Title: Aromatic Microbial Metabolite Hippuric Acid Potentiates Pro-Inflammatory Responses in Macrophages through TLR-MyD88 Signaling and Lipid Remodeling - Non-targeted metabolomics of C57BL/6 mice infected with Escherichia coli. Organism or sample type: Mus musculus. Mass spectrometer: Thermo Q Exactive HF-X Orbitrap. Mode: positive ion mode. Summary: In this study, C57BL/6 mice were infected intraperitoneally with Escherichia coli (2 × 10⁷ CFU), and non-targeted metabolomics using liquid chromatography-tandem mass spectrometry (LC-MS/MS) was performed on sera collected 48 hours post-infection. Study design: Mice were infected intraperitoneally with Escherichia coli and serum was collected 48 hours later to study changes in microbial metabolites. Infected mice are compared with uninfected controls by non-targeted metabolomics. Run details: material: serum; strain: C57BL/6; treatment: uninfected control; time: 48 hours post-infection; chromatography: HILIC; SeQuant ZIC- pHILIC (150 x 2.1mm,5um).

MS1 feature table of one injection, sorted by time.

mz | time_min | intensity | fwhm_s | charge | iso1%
64.102 | 7.75 | 5.2e5 | 12 | - | -
133.086 | 7.75 | 3.8e5 | 17 | - | -
172.166 | 7.77 | 2.7e6 | 12 | - | -
58.065 | 7.77 | 1.5e6 | 13 | - | -
160.138 | 7.77 | 1.3e6 | 11 | - | -
171.822 | 7.77 | 8.2e5 | 8 | - | -
190.050 | 7.77 | 6.3e5 | 60 | - | -
68.129 | 7.77 | 6.0e5 | 11 | - | -
170.163 | 7.78 | 6.3e6 | 11 | - | -
103.039 | 7.78 | 5.2e6 | 15 | - | -
247.129 | 7.78 | 3.7e6 | 9 | - | -
58.065 | 7.78 | 2.7e6 | 13 | - | -
153.159 | 7.78 | 1.2e6 | 4 | - | -
60.081 | 7.78 | 8.2e5 | 12 | - | -
170.520 | 7.78 | 6.9e5 | 10 | - | -
59.072 | 7.78 | 5.4e5 | 15 | - | -
191.111 | 7.78 | 5.3e5 | 17 | - | -
244.118 | 7.78 | 4.2e5 | 26 | - | -
90.092 | 7.80 | 1.4e6 | 20 | - | -
156.033 | 7.80 | 1.2e6 | 9 | - | -
64.103 | 7.80 | 6.3e5 | 11 | - | -
155.107 | 7.80 | 6.0e5 | 18 | - | -
145.100 | 7.82 | 2.6e6 | 4 | - | -
171.188 | 7.82 | 1.1e6 | 6 | - | -
162.088 | 7.82 | 1.1e6 | 6 | - | -
160.128 | 7.82 | 8.6e5 | 7 | - | -
314.147 | 7.82 | 7.6e5 | 60 | - | -
202.181 | 7.82 | 6.0e5 | 24 | - | -
219.134 | 7.84 | 2.7e6 | 10 | - | -
247.058 | 7.84 | 1.6e6 | 9 | - | -
162.091 | 7.84 | 5.8e5 | 15 | - | -
275.135 | 7.84 | 3.5e5 | 8 | - | -
204.064 | 7.86 | 1.5e6 | 9 | - | -
182.086 | 7.86 | 1.4e6 | 11 | - | -
101.060 | 7.86 | 1.2e6 | 13 | - | -
111.056 | 7.86 | 5.7e5 | 24 | - | -
182.094 | 7.86 | 3.3e5 | 6 | - | -
144.066 | 7.88 | 3.8e6 | 10 | - | -
130.050 | 7.88 | 1.1e6 | 10 | - | -
276.145 | 7.88 | 9.5e5 | 9 | - | -
156.074 | 7.88 | 8.0e5 | 8 | - | -
98.078 | 7.88 | 7.7e5 | 8 | - | -
212.103 | 7.88 | 6.7e5 | 28 | - | -
87.044 | 7.88 | 6.4e5 | 20 | - | -
84.045 | 7.88 | 6.1e5 | 12 | - | -
103.055 | 7.88 | 5.9e5 | 9 | - | -
223.108 | 7.88 | 5.7e5 | 9 | - | -
224.129 | 7.90 | 4.4e6 | 117 | 1 | 17
95.049 | 7.90 | 3.9e6 | 10 | - | -
191.105 | 7.90 | 3.1e6 | 11 | - | -
363.156 | 7.90 | 2.5e6 | 8 | 1 | 20
118.065 | 7.90 | 1.9e6 | 11 | - | -
212.089 | 7.90 | 1.7e6 | 8 | - | -
393.170 | 7.90 | 1.6e6 | 10 | 1 | 16
160.130 | 7.90 | 1.3e6 | 10 | - | -
173.081 | 7.90 | 1.1e6 | 34 | - | -
183.079 | 7.90 | 9.6e5 | 10 | - | -
373.183 | 7.90 | 9.2e5 | 9 | - | -
115.087 | 7.90 | 7.6e5 | 21 | - | -
196.081 | 7.90 | 6.7e5 | 19 | - | -
260.059 | 7.90 | 5.8e5 | 10 | - | -
109.065 | 7.90 | 4.8e5 | 11 | - | -
338.342 | 7.90 | 4.8e5 | 11 | - | -
462.147 | 7.90 | 4.4e5 | 11 | - | -
313.176 | 7.90 | 4.3e5 | 15 | - | -
111.067 | 7.90 | 3.5e5 | 19 | - | -
196.127 | 7.90 | 3.2e5 | 37 | - | -
174.085 | 7.92 | 6.7e6 | 10 | - | -
148.097 | 7.92 | 3.8e6 | 11 | - | -
130.068 | 7.92 | 2.6e6 | 10 | - | -
212.090 | 7.92 | 2.1e6 | 11 | - | -
121.065 | 7.92 | 1.8e6 | 11 | - | -
127.076 | 7.92 | 1.3e6 | 9 | - | -
137.060 | 7.92 | 8.7e5 | 12 | - | -
101.070 | 7.92 | 6.8e5 | 10 | - | -
176.092 | 7.92 | 6.5e5 | 12 | - | -
107.049 | 7.92 | 5.1e5 | 7 | - | -
142.117 | 7.92 | 3.4e5 | 18 | - | -
180.160 | 7.92 | 3.2e5 | 8 | - | -
326.378 | 7.92 | 3.2e5 | 7 | - | -
144.102 | 7.93 | 5.4e6 | 9 | 1 | 9
114.092 | 7.93 | 5.4e6 | 30 | - | -
256.082 | 7.93 | 4.4e6 | 10 | 1 | 14
175.108 | 7.93 | 2.5e6 | 4 | - | -
194.118 | 7.93 | 2.3e6 | 34 | - | -
212.102 | 7.93 | 1.4e6 | 35 | - | -
213.095 | 7.93 | 1.1e6 | 24 | - | -
112.087 | 7.93 | 5.8e5 | 21 | - | -
212.071 | 7.93 | 4.8e5 | 13 | - | -
210.080 | 7.93 | 4.1e5 | 12 | - | -
182.097 | 7.93 | 3.7e5 | 4 | - | -
182.092 | 7.93 | 3.7e5 | 5 | - | -
160.097 | 7.93 | 3.6e5 | 21 | - | -
212.108 | 7.93 | 3.5e5 | 6 | - | -
149.027 | 7.95 | 3.4e6 | 10 | 1 | 6
124.040 | 7.95 | 3.1e6 | 9 | - | -
134.081 | 7.95 | 2.4e6 | 10 | - | -
255.134 | 7.95 | 1.7e6 | 9 | - | -
276.196 | 7.95 | 8.6e5 | 24 | - | -
163.076 | 7.95 | 5.3e5 | 20 | - | -
95.061 | 7.95 | 4.8e5 | 30 | - | -
222.113 | 7.95 | 4.7e5 | 19 | - | -
212.105 | 7.95 | 4.3e5 | 7 | - | -
212.084 | 7.95 | 4.1e5 | 7 | - | -
420.319 | 7.95 | 3.6e5 | 10 | - | -
339.078 | 7.95 | 3.2e5 | 6 | - | -
217.107 | 7.97 | 3.1e6 | 211 | - | -
181.034 | 7.97 | 2.2e6 | 10 | - | -
188.036 | 7.97 | 1.2e6 | 9 | - | -
172.067 | 7.97 | 8.7e5 | 9 | - | -
283.123 | 7.97 | 5.2e5 | 14 | - | -
167.053 | 7.97 | 4.9e5 | 8 | - | -
150.076 | 7.97 | 4.3e5 | 9 | - | -
249.185 | 7.97 | 3.8e5 | 19 | - | -
178.108 | 7.97 | 3.5e5 | 11 | - | -
159.052 | 7.99 | 1.3e6 | 9 | - | -
199.170 | 7.99 | 6.2e5 | 26 | - | -
111.117 | 7.99 | 4.7e5 | 38 | - | -
147.077 | 7.99 | 3.5e5 | 16 | - | -
88.076 | 8.01 | 4.5e6 | 63 | 1 | 4
262.129 | 8.01 | 4.2e6 | 10 | 1 | 15
276.119 | 8.01 | 1.1e6 | 10 | - | -
129.055 | 8.01 | 6.1e5 | 9 | - | -
387.020 | 8.01 | 4.7e5 | 10 | - | -
111.044 | 8.01 | 4.6e5 | 15 | - | -
163.133 | 8.01 | 4.5e5 | 55 | - | -
304.087 | 8.01 | 4.2e5 | 12 | - | -
219.048 | 8.01 | 3.6e5 | 8 | - | -
332.186 | 8.01 | 3.5e5 | 11 | - | -
165.076 | 8.01 | 3.5e5 | 9 | - | -
166.144 | 8.01 | 3.2e5 | 37 | - | -
217.155 | 8.01 | 3.1e5 | 13 | - | -
129.066 | 8.03 | 4.7e6 | 9 | 1 | 4
172.173 | 8.03 | 3.2e6 | 5 | - | -
180.087 | 8.03 | 2.9e6 | 7 | - | -
282.120 | 8.03 | 2.9e6 | 16 | - | -
119.090 | 8.03 | 8.0e5 | 21 | - | -
361.172 | 8.03 | 5.2e5 | 10 | - | -
106.075 | 8.03 | 3.3e5 | 15 | - | -
59.061 | 8.05 | 3.1e6 | 50 | 1 | 4
100.076 | 8.05 | 1.6e6 | 12 | - | -
74.097 | 8.05 | 9.2e5 | 80 | - | -
70.065 | 8.05 | 7.9e5 | 7 | - | -
200.113 | 8.05 | 5.4e5 | 11 | - | -
298.101 | 8.05 | 3.5e5 | 10 | - | -
342.203 | 8.05 | 3.3e5 | 17 | - | -
205.069 | 8.07 | 4.9e6 | 11 | 1 | 6
127.051 | 8.07 | 3.4e6 | 9 | 1 | 5
183.087 | 8.07 | 1.2e6 | 8 | - | -
81.045 | 8.07 | 9.0e5 | 8 | - | -
277.090 | 8.07 | 4.9e5 | 10 | - | -
118.123 | 8.07 | 4.5e5 | 14 | - | -
201.124 | 8.07 | 3.8e5 | 9 | - | -
309.042 | 8.07 | 3.5e5 | 10 | - | -
212.071 | 8.07 | 3.5e5 | 12 | - | -
144.983 | 8.08 | 3.4e6 | 12 | - | -
334.140 | 8.08 | 2.1e6 | 9 | 1 | 15
146.981 | 8.08 | 1.5e6 | 34 | - | -
315.159 | 8.08 | 1.4e6 | 27 | 1 | 14
250.051 | 8.08 | 9.9e5 | 31 | - | -
176.105 | 8.08 | 9.4e5 | 10 | - | -
190.119 | 8.08 | 7.2e5 | 9 | - | -
156.102 | 8.08 | 4.7e5 | 10 | - | -
272.134 | 8.08 | 4.1e5 | 9 | - | -
175.126 | 8.08 | 3.9e5 | 10 | - | -
129.103 | 8.08 | 3.6e5 | 12 | - | -
98.060 | 8.08 | 3.6e5 | 10 | - | -
64.772 | 8.08 | 3.4e5 | 9 | - | -
248.113 | 8.10 | 2.1e6 | 9 | 1 | 11
197.090 | 8.10 | 1.7e6 | 10 | - | -
70.065 | 8.10 | 1.2e6 | 6 | - | -
212.090 | 8.10 | 1.2e6 | 32 | - | -
175.104 | 8.10 | 1.1e6 | 6 | - | -
158.082 | 8.10 | 6.9e5 | 12 | - | -
333.169 | 8.10 | 5.0e5 | 11 | - | -
440.207 | 8.10 | 4.2e5 | 16 | - | -
423.183 | 8.10 | 4.2e5 | 11 | - | -
276.156 | 8.10 | 4.0e5 | 7 | - | -
349.208 | 8.10 | 4.0e5 | 7 | - | -
286.140 | 8.12 | 4.3e6 | 10 | 1 | 13
175.113 | 8.12 | 1.1e6 | 9 | - | -
175.103 | 8.12 | 1.0e6 | 8 | - | -
177.112 | 8.12 | 9.4e5 | 9 | - | -
418.157 | 8.12 | 8.8e5 | 12 | - | -
284.134 | 8.12 | 7.1e5 | 8 | - | -
202.069 | 8.12 | 6.1e5 | 18 | - | -
224.113 | 8.12 | 6.0e5 | 9 | - | -
365.175 | 8.12 | 5.3e5 | 8 | - | -
175.114 | 8.12 | 4.6e5 | 10 | - | -
112.076 | 8.14 | 2.1e6 | 15 | 1 | 7
252.108 | 8.14 | 7.6e5 | 9 | - | -
332.096 | 8.16 | 4.6e5 | 10 | - | -
176.112 | 8.18 | 3.9e6 | 5 | - | -
310.114 | 8.18 | 1.0e6 | 10 | - | -
163.061 | 8.18 | 6.9e5 | 15 | - | -
274.093 | 8.18 | 6.9e5 | 11 | - | -
292.103 | 8.18 | 4.2e5 | 9 | - | -
322.107 | 8.20 | 7.8e5 | 10 | 1 | 13
84.081 | 8.22 | 5.9e5 | 12 | - | -
212.104 | 8.22 | 4.0e5 | 8 | - | -
233.064 | 8.22 | 3.1e5 | 14 | - | -
132.066 | 8.24 | 2.2e6 | 12 | - | -
176.129 | 8.24 | 1.6e6 | 12 | - | -
156.991 | 8.27 | 3.9e5 | 37 | - | -
234.078 | 8.31 | 4.5e6 | 36 | - | -
299.136 | 8.31 | 3.5e5 | 9 | - | -
133.032 | 8.31 | 3.2e5 | 10 | - | -
85.029 | 8.33 | 2.6e6 | 18 | - | -
64.016 | 8.33 | 5.3e5 | 19 | - | -
380.049 | 8.33 | 4.1e5 | 8 | - | -
307.027 | 8.35 | 1.3e6 | 14 | - | -
204.124 | 8.35 | 8.6e5 | 6 | - | -
118.087 | 8.37 | 6.8e6 | 10 | - | -
116.071 | 8.37 | 3.4e6 | 7 | - | -
301.075 | 8.37 | 1.4e6 | 12 | - | -
199.201 | 8.37 | 1.1e6 | 14 | 1 | 9
166.087 | 8.37 | 7.1e5 | 24 | - | -
385.130 | 8.37 | 6.6e5 | 10 | - | -
505.226 | 8.37 | 6.5e5 | 8 | 1 | 22
263.074 | 8.37 | 3.6e5 | 14 | - | -
306.030 | 8.37 | 3.3e5 | 16 | - | -
302.071 | 8.39 | 5.9e6 | 11 | 1 | 5
383.117 | 8.39 | 2.8e6 | 12 | 1 | 14
219.027 | 8.39 | 1.7e6 | 18 | 1 | 6
418.194 | 8.39 | 9.0e5 | 9 | 1 | 16
233.114 | 8.39 | 5.5e5 | 8 | - | -
407.076 | 8.39 | 4.4e5 | 12 | - | -
548.200 | 8.39 | 3.5e5 | 11 | - | -
85.029 | 8.41 | 5.0e6 | 4 | 1 | 6
244.080 | 8.41 | 2.5e6 | 12 | 1 | 10
276.075 | 8.41 | 1.1e6 | 12 | - | -
193.998 | 8.41 | 5.1e5 | 19 | - | -
252.145 | 8.41 | 3.5e5 | 9 | - | -
212.120 | 8.41 | 3.4e5 | 19 | - | -
290.135 | 8.42 | 2.2e6 | 9 | 1 | 16
176.972 | 8.42 | 1.1e6 | 19 | - | -
281.030 | 8.42 | 5.1e5 | 15 | - | -
198.092 | 8.42 | 4.7e5 | 11 | - | -
333.099 | 8.42 | 3.9e5 | 12 | - | -
264.054 | 8.42 | 3.8e5 | 10 | - | -
299.063 | 8.42 | 3.3e5 | 8 | - | -
391.102 | 8.44 | 3.3e6 | 12 | 1 | 13
127.039 | 8.44 | 2.5e6 | 26 | - | -
385.151 | 8.44 | 2.2e6 | 13 | 1 | 15
597.786 | 8.44 | 1.5e6 | 11 | 2 | 54
390.106 | 8.44 | 9.4e5 | 11 | - | -
444.153 | 8.44 | 6.2e5 | 27 | - | -
243.146 | 8.44 | 5.6e5 | 9 | - | -
315.089 | 8.44 | 4.3e5 | 10 | - | -
85.029 | 8.46 | 5.8e6 | 20 | 1 | 5
148.097 | 8.46 | 3.5e6 | 9 | 1 | 6
145.050 | 8.46 | 3.2e6 | 27 | - | -
97.029 | 8.46 | 2.5e6 | 27 | - | -
109.029 | 8.46 | 1.1e6 | 13 | - | -
60.081 | 8.46 | 1.0e6 | 18 | - | -
99.044 | 8.46 | 4.9e5 | 13 | - | -
368.136 | 8.46 | 3.8e5 | 20 | - | -
168.077 | 8.48 | 3.9e6 | 9 | 1 | 7
304.151 | 8.48 | 2.1e6 | 9 | 1 | 16
146.082 | 8.48 | 1.1e6 | 10 | - | -
314.072 | 8.48 | 7.7e5 | 6 | - | -
129.066 | 8.48 | 6.4e5 | 15 | - | -
494.135 | 8.48 | 4.5e5 | 9 | - | -
449.108 | 8.48 | 4.1e5 | 10 | - | -
241.130 | 8.50 | 4.2e6 | 9 | 1 | 9
63.091 | 8.50 | 4.1e6 | 13 | - | -
143.049 | 8.50 | 3.5e6 | 3 | - | -
128.018 | 8.50 | 3.0e6 | 4 | - | -
383.204 | 8.50 | 1.7e6 | 9 | 1 | 17
276.192 | 8.50 | 1.2e6 | 10 | - | -
212.090 | 8.50 | 1.1e6 | 24 | - | -
120.076 | 8.50 | 9.3e5 | 13 | - | -
102.128 | 8.50 | 7.8e5 | 21 | - | -
283.042 | 8.50 | 5.7e5 | 9 | - | -
489.182 | 8.50 | 3.3e5 | 6 | - | -
162.113 | 8.52 | 4.8e6 | 4 | - | -
171.169 | 8.52 | 1.8e6 | 3 | - | -
56.050 | 8.52 | 1.7e6 | 4 | - | -
120.075 | 8.52 | 1.1e6 | 7 | - | -
204.124 | 8.52 | 8.7e5 | 6 | - | -
98.060 | 8.52 | 5.4e5 | 15 | - | -
215.095 | 8.52 | 5.0e5 | 26 | - | -
308.115 | 8.52 | 4.8e5 | 13 | - | -
246.109 | 8.52 | 3.1e5 | 8 | - | -
300.129 | 8.54 | 4.7e6 | 12 | 1 | 12
205.119 | 8.54 | 1.9e6 | 11 | - | -
126.019 | 8.54 | 1.7e6 | 6 | - | -
78.067 | 8.54 | 1.3e6 | 15 | - | -
404.012 | 8.54 | 5.8e5 | 13 | - | -
387.036 | 8.54 | 4.8e5 | 4 | - | -
523.049 | 8.54 | 4.7e5 | 8 | - | -
487.183 | 8.54 | 3.9e5 | 10 | - | -
331.154 | 8.54 | 3.3e5 | 8 | - | -
251.128 | 8.54 | 3.2e5 | 4 | - | -
107.066 | 8.55 | 3.7e6 | 10 | - | -
126.019 | 8.55 | 2.1e6 | 10 | - | -
84.045 | 8.55 | 1.5e6 | 11 | - | -
488.179 | 8.55 | 1.5e6 | 11 | - | -
247.129 | 8.55 | 1.2e6 | 9 | - | -
124.073 | 8.55 | 1.1e6 | 9 | - | -
187.109 | 8.55 | 7.9e5 | 20 | - | -
161.092 | 8.55 | 6.0e5 | 13 | - | -
206.103 | 8.55 | 4.6e5 | 11 | - | -
351.159 | 8.55 | 4.1e5 | 8 | - | -
251.047 | 8.55 | 3.6e5 | 39 | - | -
250.091 | 8.57 | 5.6e5 | 6 | - | -
75.064 | 8.57 | 5.3e5 | 11 | - | -
305.140 | 8.57 | 4.0e5 | 11 | - | -
620.125 | 8.57 | 3.2e5 | 6 | - | -
258.101 | 8.59 | 6.1e6 | 10 | - | -
127.022 | 8.59 | 3.7e6 | 11 | - | -
245.081 | 8.59 | 3.5e6 | 10 | - | -
126.019 | 8.59 | 3.1e6 | 4 | - | -
121.063 | 8.59 | 1.4e6 | 12 | - | -
120.062 | 8.59 | 1.1e6 | 11 | - | -
120.070 | 8.59 | 9.3e5 | 12 | - | -
495.110 | 8.59 | 5.7e5 | 8 | - | -
188.103 | 8.59 | 5.4e5 | 9 | - | -
282.100 | 8.59 | 3.6e5 | 35 | - | -
546.185 | 8.59 | 3.6e5 | 10 | - | -
167.049 | 8.61 | 5.5e6 | 11 | 1 | 8
191.103 | 8.61 | 4.4e6 | 9 | - | -
85.029 | 8.61 | 4.2e6 | 11 | - | -
258.076 | 8.61 | 2.4e6 | 9 | - | -
108.012 | 8.61 | 2.3e6 | 11 | - | -
127.019 | 8.61 | 1.4e6 | 12 | - | -
258.094 | 8.61 | 1.0e6 | 12 | - | -
258.084 | 8.61 | 9.3e5 | 11 | - | -
563.574 | 8.61 | 6.4e5 | 8 | - | -
503.063 | 8.61 | 5.8e5 | 10 | - | -
60.057 | 8.61 | 3.5e5 | 8 | - | -
258.104 | 8.63 | 6.8e6 | 9 | - | -
259.108 | 8.63 | 4.4e6 | 11 | - | -
125.000 | 8.63 | 3.5e6 | 6 | - | -
501.067 | 8.63 | 3.3e6 | 13 | - | -
376.052 | 8.63 | 2.9e6 | 10 | - | -
626.082 | 8.63 | 2.6e6 | 13 | 1 | 30
98.984 | 8.63 | 2.0e6 | 8 | - | -
148.004 | 8.63 | 1.9e6 | 28 | - | -
258.080 | 8.63 | 1.4e6 | 9 | - | -
86.097 | 8.63 | 1.2e6 | 10 | - | -
469.199 | 8.63 | 4.8e5 | 7 | - | -
62.758 | 8.63 | 4.4e5 | 9 | - | -
62.759 | 8.63 | 4.4e5 | 8 | - | -
69.034 | 8.63 | 3.4e5 | 18 | - | -
71.073 | 8.63 | 3.4e5 | 7 | - | -
361.088 | 8.65 | 6.0e5 | 9 | - | -
158.118 | 8.65 | 4.4e5 | 15 | - | -
515.214 | 8.65 | 4.0e5 | 7 | - | -
88.112 | 8.65 | 4.0e5 | 13 | - | -
446.160 | 8.67 | 6.3e6 | 10 | 1 | 14
445.164 | 8.67 | 2.0e6 | 8 | - | -
64.777 | 8.67 | 1.4e6 | 10 | - | -
336.088 | 8.67 | 1.3e6 | 10 | - | -
64.778 | 8.67 | 1.0e6 | 10 | - | -
231.099 | 8.67 | 9.9e5 | 4 | - | -
393.078 | 8.67 | 8.6e5 | 11 | - | -
688.589 | 8.67 | 7.9e5 | 6 | - | -
126.030 | 8.67 | 7.4e5 | 10 | - | -
247.141 | 8.67 | 6.9e5 | 9 | - | -
126.016 | 8.67 | 6.7e5 | 11 | - | -
292.157 | 8.67 | 6.5e5 | 9 | - | -
59.072 | 8.67 | 5.1e5 | 4 | - | -
58.065 | 8.67 | 4.8e5 | 11 | - | -
174.088 | 8.69 | 3.0e6 | 11 | - | -
362.084 | 8.69 | 1.8e6 | 10 | - | -
280.093 | 8.69 | 1.7e6 | 10 | - | -
284.107 | 8.69 | 1.3e6 | 8 | - | -
259.320 | 8.69 | 9.7e5 | 11 | - | -
256.909 | 8.69 | 9.5e5 | 11 | - | -
58.065 | 8.69 | 8.7e5 | 10 | - | -
252.037 | 8.69 | 6.4e5 | 11 | - | -
518.093 | 8.69 | 6.1e5 | 13 | - | -
233.114 | 8.69 | 5.6e5 | 4 | - | -
166.063 | 8.69 | 4.5e5 | 9 | - | -
133.074 | 8.70 | 4.5e6 | 3 | - | -
258.096 | 8.70 | 1.5e6 | 11 | - | -
126.027 | 8.70 | 1.3e6 | 10 | - | -
212.088 | 8.70 | 7.0e5 | 10 | - | -
81.034 | 8.70 | 4.5e5 | 25 | - | -
628.077 | 8.70 | 4.3e5 | 16 | - | -
126.026 | 8.72 | 1.9e6 | 10 | - | -
98.984 | 8.72 | 7.8e5 | 4 | - | -
219.134 | 8.72 | 7.4e5 | 7 | - | -
186.106 | 8.74 | 5.5e6 | 10 | - | -
114.055 | 8.74 | 2.2e6 | 10 | - | -
127.033 | 8.74 | 1.1e6 | 15 | - | -
291.119 | 8.74 | 5.4e5 | 6 | - | -
57.523 | 8.74 | 5.1e5 | 8 | - | -
132.089 | 8.76 | 5.2e6 | 4 | - | -
133.063 | 8.76 | 6.0e5 | 4 | - | -
57.524 | 8.76 | 4.8e5 | 6 | - | -
206.049 | 8.78 | 6.1e5 | 7 | - | -
204.087 | 8.78 | 5.5e5 | 10 | - | -
215.070 | 8.80 | 3.9e6 | 10 | - | -
131.637 | 8.80 | 1.9e6 | 6 | - | -
68.050 | 8.80 | 4.4e5 | 8 | - | -
72.056 | 8.82 | 1.0e6 | 11 | - | -
274.126 | 8.82 | 7.1e5 | 8 | - | -
90.056 | 8.83 | 3.2e6 | 3 | - | -
